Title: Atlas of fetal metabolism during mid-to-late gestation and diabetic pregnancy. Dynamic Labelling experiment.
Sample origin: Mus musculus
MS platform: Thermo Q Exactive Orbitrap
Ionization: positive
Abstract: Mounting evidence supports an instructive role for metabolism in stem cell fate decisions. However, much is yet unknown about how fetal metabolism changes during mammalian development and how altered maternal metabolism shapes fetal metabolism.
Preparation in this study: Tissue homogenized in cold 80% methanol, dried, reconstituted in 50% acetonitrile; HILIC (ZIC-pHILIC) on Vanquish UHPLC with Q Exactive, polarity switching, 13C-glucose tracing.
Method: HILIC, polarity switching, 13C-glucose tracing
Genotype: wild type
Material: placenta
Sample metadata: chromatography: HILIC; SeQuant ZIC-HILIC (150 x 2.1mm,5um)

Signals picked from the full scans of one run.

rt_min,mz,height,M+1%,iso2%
22.88,499.827,2.0e4,-,-
22.88,720.772,1.6e4,-,-
22.88,782.772,1.3e4,-,-
22.88,654.827,1.2e4,-,-
22.88,764.736,1.2e4,-,-
22.88,89.071,1.0e4,-,-
22.88,358.891,9.4e3,-,-
22.88,360.877,7.8e3,-,-
22.88,760.789,6.8e3,-,-
22.88,228.006,4.8e3,-,-
22.88,165.091,3.2e3,-,-
22.93,138.066,5.5e3,-,-
22.99,166.974,7.2e4,-,-
22.99,313.174,4.3e4,-,-
22.99,375.187,3.2e4,-,-
22.99,406.221,3.1e4,-,-
22.99,292.875,2.9e4,-,-
22.99,370.232,2.3e4,-,-
22.99,226.904,2.1e4,-,-
22.99,195.122,1.8e4,-,-
22.99,256.058,1.6e4,-,-
22.99,335.156,1.6e4,-,-
22.99,144.993,1.6e4,-,-
22.99,80.948,1.4e4,-,-
22.99,291.169,1.2e4,-,-
22.99,186.911,1.1e4,-,-
22.99,113.060,1.1e4,-,-
22.99,112.076,8.9e3,-,-
22.99,285.180,5.9e3,-,-
22.99,125.059,5.1e3,-,-
23.04,400.242,7.6e4,20,-
23.04,250.177,7.6e4,-,-
23.04,173.117,7.3e4,-,-
23.04,161.096,6.4e4,-,-
23.04,319.283,6.4e4,-,-
23.04,199.169,6.0e4,-,-
23.04,314.304,5.2e4,-,-
23.04,193.133,5.1e4,-,-
23.04,318.299,5.1e4,-,-
23.04,107.070,4.7e4,-,-
23.04,193.158,4.6e4,-,-
23.04,218.948,4.5e4,-,-
23.04,194.115,4.3e4,-,-
23.04,286.273,4.1e4,-,-
23.04,296.925,3.5e4,-,-
23.04,214.179,3.4e4,-,-
23.04,111.117,3.3e4,-,-
23.04,294.205,3.2e4,-,-
23.04,128.948,3.2e4,-,-
23.04,315.252,3.1e4,-,-
23.04,283.164,3.1e4,-,-
23.04,212.164,3.0e4,-,-
23.04,177.054,2.9e4,-,-
23.04,151.096,2.9e4,-,-
23.04,175.148,2.9e4,-,-
23.04,119.085,2.8e4,-,-
23.04,335.195,2.8e4,-,-
23.04,222.148,2.7e4,-,-
23.04,274.943,2.7e4,-,-
23.04,244.226,2.7e4,-,-
23.04,329.004,2.5e4,-,-
23.04,219.098,2.5e4,-,-
23.04,258.242,2.5e4,-,-
23.04,137.096,2.5e4,-,-
23.04,340.320,2.5e4,-,-
23.04,227.200,2.5e4,-,-
23.04,123.080,2.5e4,-,-
23.04,249.184,2.4e4,-,-
23.04,198.000,2.4e4,-,-
23.04,200.164,2.3e4,-,-
23.04,327.007,2.3e4,-,-
23.04,415.209,2.3e4,-,-
23.04,125.096,2.2e4,-,-
23.04,177.127,2.2e4,-,-
23.04,123.117,2.2e4,-,-
23.04,166.086,2.2e4,-,-
23.04,346.330,1.8e4,-,-
23.04,183.101,1.8e4,-,-
23.04,107.086,1.8e4,-,-
23.04,89.060,1.8e4,-,-
23.04,261.159,1.7e4,-,-
23.04,219.982,1.7e4,-,-
23.04,313.189,1.6e4,-,-
23.04,183.174,1.6e4,-,-
23.04,141.091,1.6e4,-,-
23.04,209.153,1.5e4,-,-
23.04,111.081,1.5e4,-,-
23.04,135.116,1.4e4,-,-
23.04,243.148,1.4e4,-,-
23.04,213.184,1.4e4,-,-
23.04,171.137,1.4e4,-,-
23.04,195.137,1.3e4,-,-
23.04,191.164,1.3e4,-,-
23.04,139.111,1.3e4,-,-
23.04,105.034,1.3e4,-,-
23.04,128.947,1.2e4,-,-
23.04,121.966,1.2e4,-,-
23.04,255.231,1.2e4,-,-
23.04,121.101,1.2e4,-,-
23.04,137.132,1.1e4,-,-
23.04,127.112,1.1e4,-,-
23.04,169.122,1.1e4,-,-
23.04,223.168,1.1e4,-,-
23.04,244.132,1.1e4,-,-
23.04,133.101,1.1e4,-,-
23.04,183.137,1.1e4,-,-
23.04,153.127,1.0e4,-,-
23.04,81.070,1.0e4,-,-
23.04,251.200,1.0e4,-,-
23.04,186.148,1.0e4,-,-
23.04,235.169,9.0e3,-,-
23.04,215.163,8.0e3,-,-
23.04,103.956,7.9e3,-,-
23.04,178.956,7.3e3,-,-
23.04,185.153,6.8e3,-,-
23.04,156.101,6.6e3,-,-
23.04,123.964,6.5e3,-,-
23.04,226.107,5.3e3,-,-
23.10,282.278,8.1e4,-,-
23.10,144.982,8.0e4,-,-
23.10,143.039,8.0e4,-,-
23.10,238.179,7.4e4,-,-
23.10,158.153,7.2e4,-,-
23.10,228.231,6.0e4,-,-
23.10,117.070,5.3e4,-,-
23.10,180.963,5.0e4,-,-
23.10,310.309,4.5e4,-,-
23.10,211.169,4.1e4,-,-
23.10,272.257,3.7e4,-,-
23.10,170.117,3.7e4,-,-
23.10,146.980,3.6e4,-,-
23.10,280.262,3.3e4,-,-
23.10,125.071,3.1e4,-,-
23.10,153.091,3.0e4,-,-
23.10,135.080,2.9e4,-,-
23.10,186.185,2.7e4,-,-
23.10,142.122,2.5e4,-,-
23.10,336.324,2.4e4,-,-
23.10,156.138,2.2e4,-,-
23.10,196.169,2.1e4,-,-
23.10,198.185,2.1e4,-,-
23.10,197.153,2.0e4,-,-
23.10,226.179,1.8e4,-,-
23.10,188.128,1.8e4,-,-
23.10,168.138,1.6e4,-,-
23.10,154.122,1.5e4,-,-
23.10,112.107,1.5e4,-,-
23.10,197.128,1.4e4,-,-
23.10,222.185,1.4e4,-,-
23.10,151.111,1.3e4,-,-
23.10,256.226,1.1e4,-,-
23.10,151.086,1.0e4,-,-
23.10,181.122,1.0e4,-,-
23.10,209.059,1.0e4,-,-
23.10,165.127,8.9e3,-,-
23.10,122.060,8.8e3,-,-
23.10,225.184,8.7e3,-,-
23.10,182.117,7.9e3,-,-
23.10,93.070,7.6e3,-,-
23.10,191.179,7.3e3,-,-
23.10,126.055,6.6e3,-,-
23.10,138.091,5.3e3,-,-
23.10,113.096,4.8e3,-,-
23.15,200.200,5.8e4,-,-
23.15,95.086,5.2e4,-,-
23.15,360.322,5.0e4,-,-
23.15,112.087,4.6e4,-,-
23.15,172.169,4.1e4,-,-
23.15,247.179,3.4e4,-,-
23.15,210.185,2.8e4,-,-
23.15,144.138,2.4e4,-,-
23.15,220.169,1.9e4,-,-
23.15,169.133,1.8e4,-,-
23.15,284.294,1.6e4,-,-
23.15,162.953,1.2e4,-,-
23.15,206.943,1.0e4,-,-
23.15,113.109,9.5e3,-,-
23.15,166.122,8.7e3,-,-
23.21,90.092,4.5e4,-,-
23.21,295.069,3.9e4,-,-
23.21,122.096,3.9e4,-,-
23.21,180.101,9.3e3,-,-
23.21,378.878,5.2e3,-,-
23.21,484.893,5.0e3,-,-
23.26,128.949,3.8e4,-,-
23.26,97.040,3.4e3,-,-
23.26,214.028,3.3e3,-,-
23.32,680.478,6.4e4,44,9
23.32,274.273,4.4e4,-,-
23.32,158.096,2.4e4,-,-
23.32,685.433,2.0e4,56,-
23.32,369.382,1.8e4,24,-
23.32,313.320,1.7e4,21,-
23.32,128.946,9.2e3,-,-
23.32,285.289,8.3e3,-,-
23.32,128.969,5.9e3,-,-
23.32,352.899,4.2e3,-,-
23.32,128.941,3.5e3,-,-
23.38,246.242,6.5e4,15,-
23.38,341.351,1.6e4,-,-
23.38,144.080,1.5e4,-,-
23.38,145.076,1.1e4,-,-
23.38,130.065,5.3e3,-,-
23.38,387.160,3.9e3,-,-
23.43,218.211,2.3e4,-,-
23.43,154.053,9.3e3,-,-
23.43,188.175,3.3e3,-,-
23.43,133.086,3.0e3,-,-
23.43,137.025,2.7e3,-,-
23.43,848.718,2.6e3,-,-
23.49,168.068,5.1e4,-,-
23.49,409.142,6.1e3,-,-
23.49,512.502,5.6e3,-,-
23.49,314.178,3.6e3,-,-
23.49,448.849,2.4e3,-,-
23.49,240.170,2.3e3,-,-
23.55,119.090,8.7e3,-,-
23.55,647.456,8.4e3,50,-
23.55,128.963,5.2e3,-,-
23.55,327.336,2.8e3,-,-
23.61,128.949,3.2e4,-,-
23.61,136.112,8.9e3,-,-
23.61,112.051,3.3e3,-,-
23.61,101.079,3.3e3,-,-
23.61,482.403,2.8e3,-,-
23.72,114.128,4.4e3,-,-
23.72,540.532,4.3e3,-,-
23.72,182.084,3.8e3,-,-
23.72,204.122,3.7e3,-,-
23.72,171.100,2.8e3,-,-
23.78,130.122,2.6e4,-,-
23.78,232.040,1.7e4,-,-
23.78,206.024,9.3e3,-,-
23.78,355.367,3.3e3,-,-
23.78,174.148,3.2e3,-,-
23.78,169.072,3.1e3,-,-
23.78,313.284,2.9e3,-,-
23.83,415.012,8.9e3,-,-
23.83,160.966,3.3e3,-,-
23.83,148.096,2.7e3,-,-
23.83,463.952,2.3e3,-,-
23.89,369.022,5.6e4,21,76
23.89,413.011,1.3e4,-,-
23.95,225.123,2.6e3,-,-
24.00,132.076,4.6e3,-,-
24.00,230.916,3.2e3,-,-
24.00,78.956,2.4e3,-,-
24.00,140.070,2.3e3,-,-
24.06,396.847,3.2e3,-,-
24.06,213.184,2.8e3,-,-
24.12,112.108,2.2e4,-,-
24.12,146.117,5.7e3,-,-
24.12,438.831,3.6e3,-,-
24.12,393.442,3.4e3,-,-
24.12,73.065,3.0e3,-,-
24.12,214.028,2.8e3,-,-
24.12,452.320,2.8e3,-,-
24.18,771.780,3.3e3,-,-
24.18,762.763,2.9e3,-,-
24.18,285.179,2.4e3,-,-
24.18,990.755,2.2e3,-,-
24.23,242.283,4.3e3,-,-
24.23,157.085,3.4e3,-,-
24.23,297.159,2.4e3,-,-
24.29,552.388,3.9e3,-,-
24.29,438.377,3.0e3,-,-
24.29,610.766,2.9e3,-,-
24.35,160.901,2.9e3,-,-
24.35,299.304,2.6e3,-,-
24.35,447.345,2.6e3,-,-
24.41,112.125,4.1e3,-,-
24.41,153.102,2.5e3,-,-
24.47,128.968,5.2e3,-,-
24.47,246.242,2.6e3,-,-
24.47,129.070,2.4e3,-,-
24.53,102.091,2.6e4,-,-
24.53,98.071,2.5e3,-,-
24.53,198.185,2.4e3,-,-
24.53,173.092,2.1e3,-,-
24.58,95.086,6.6e4,-,-
24.58,90.092,3.2e4,-,-
24.58,112.099,5.0e3,-,-
24.58,504.802,3.4e3,-,-
24.58,689.772,3.2e3,-,-
24.58,213.035,2.7e3,-,-
24.58,88.022,2.2e3,-,-
24.64,711.751,2.3e3,-,-
24.64,280.161,2.2e3,-,-
24.70,275.257,3.0e3,-,-
24.70,183.137,2.4e3,-,-
24.75,165.102,2.6e3,-,-
24.75,181.097,2.6e3,-,-
24.75,128.836,2.3e3,-,-
24.75,167.143,2.3e3,-,-
24.81,112.108,2.7e4,-,-
24.81,128.963,5.1e3,-,-
24.81,234.929,4.1e3,-,-
24.81,171.101,3.1e3,-,-
24.81,128.081,2.6e3,-,-
24.81,91.095,2.5e3,-,-
24.81,121.028,2.3e3,-,-
24.87,102.091,2.7e4,-,-
24.87,427.003,3.1e3,-,-
24.87,216.079,2.8e3,-,-
24.87,112.095,2.6e3,-,-
24.93,452.320,3.9e3,-,-
24.98,96.079,3.2e3,-,-
24.98,138.091,2.4e3,-,-
25.04,90.092,3.4e4,-,-
25.04,123.091,3.8e3,-,-
25.10,153.102,3.3e3,-,-
25.10,150.112,2.8e3,-,-
25.15,128.948,4.9e4,-,-
25.15,112.108,2.7e4,8,-
25.15,115.050,2.9e3,-,-
25.15,866.724,2.8e3,-,-
25.21,95.086,7.4e4,-,-
25.21,141.102,3.9e3,-,-
25.21,432.278,3.4e3,-,-
25.21,445.118,3.3e3,-,-
25.21,438.377,2.8e3,-,-
25.27,141.138,3.7e3,-,-
25.27,784.740,2.8e3,-,-
25.27,244.190,2.7e3,-,-
25.27,96.081,2.6e3,-,-
25.27,526.429,2.6e3,-,-
25.33,128.939,6.1e3,-,-
25.33,855.763,3.6e3,-,-
25.33,406.221,3.5e3,-,-
25.33,529.923,3.2e3,-,-
25.33,126.055,2.7e3,-,-
25.39,113.118,7.6e3,-,-
25.39,112.124,4.8e3,-,-
25.45,99.044,3.9e3,-,-
25.45,209.153,3.6e3,-,-
25.50,572.803,6.5e3,-,-
25.50,234.133,4.1e3,-,-
25.50,185.153,3.8e3,-,-
25.50,531.829,2.8e3,-,-
25.56,613.940,3.0e3,-,-
25.56,105.074,2.5e3,-,-
25.62,178.133,4.4e3,-,-
25.62,244.132,3.1e3,-,-
25.62,510.397,2.8e3,-,-
25.62,97.076,2.6e3,-,-
25.62,314.178,2.5e3,-,-
25.67,102.091,2.9e4,-,-
25.67,802.781,3.4e3,-,-
25.67,258.242,2.6e3,-,-
25.67,327.336,2.1e3,-,-
25.73,91.054,2.8e4,-,-
25.73,225.122,3.8e3,-,-
25.73,140.069,3.3e3,-,-
25.73,835.754,3.2e3,-,-
25.73,73.065,3.1e3,-,-
25.73,299.304,3.0e3,-,-
25.73,539.845,2.7e3,-,-
25.73,229.199,2.5e3,-,-
25.79,100.076,3.9e4,-,-
25.79,112.100,4.1e3,-,-
25.79,138.055,3.8e3,-,-
25.79,128.992,3.7e3,-,-
25.79,552.388,3.4e3,-,-
25.79,213.035,3.3e3,-,-
25.79,143.081,3.3e3,-,-
25.85,128.948,7.0e4,-,-
25.85,452.319,4.5e3,-,-
25.85,194.097,3.8e3,-,-
25.85,897.755,3.3e3,-,-
25.85,394.351,3.0e3,-,-
25.85,291.169,2.8e3,-,-
25.85,537.164,2.6e3,-,-
25.85,127.099,2.5e3,-,-
25.90,112.108,3.1e4,-,-
25.90,230.247,2.0e4,-,-
25.90,623.827,3.4e3,-,-
25.90,99.081,3.2e3,-,-
25.90,97.040,2.9e3,-,-
25.96,95.086,7.6e4,-,-
25.96,112.109,2.4e4,-,-
25.96,146.925,4.3e3,-,-
25.96,113.096,3.5e3,-,-
25.96,886.761,3.3e3,-,-
26.02,128.937,1.1e4,-,-
26.02,128.975,4.7e3,-,-
26.02,112.122,4.1e3,-,-
26.02,214.028,2.8e3,-,-
26.02,274.889,2.5e3,-,-
26.08,130.957,6.4e4,-,-
26.08,482.403,4.1e3,-,-
26.08,124.039,4.0e3,-,-
26.08,286.273,2.6e3,-,-
26.14,625.800,6.3e3,-,-
26.14,88.040,4.1e3,-,-
26.14,98.071,3.9e3,-,-
26.14,123.091,3.2e3,-,-
26.14,773.753,3.1e3,-,-
26.14,242.157,2.7e3,-,-
26.19,709.781,9.2e3,-,-
26.19,234.928,8.7e3,-,-
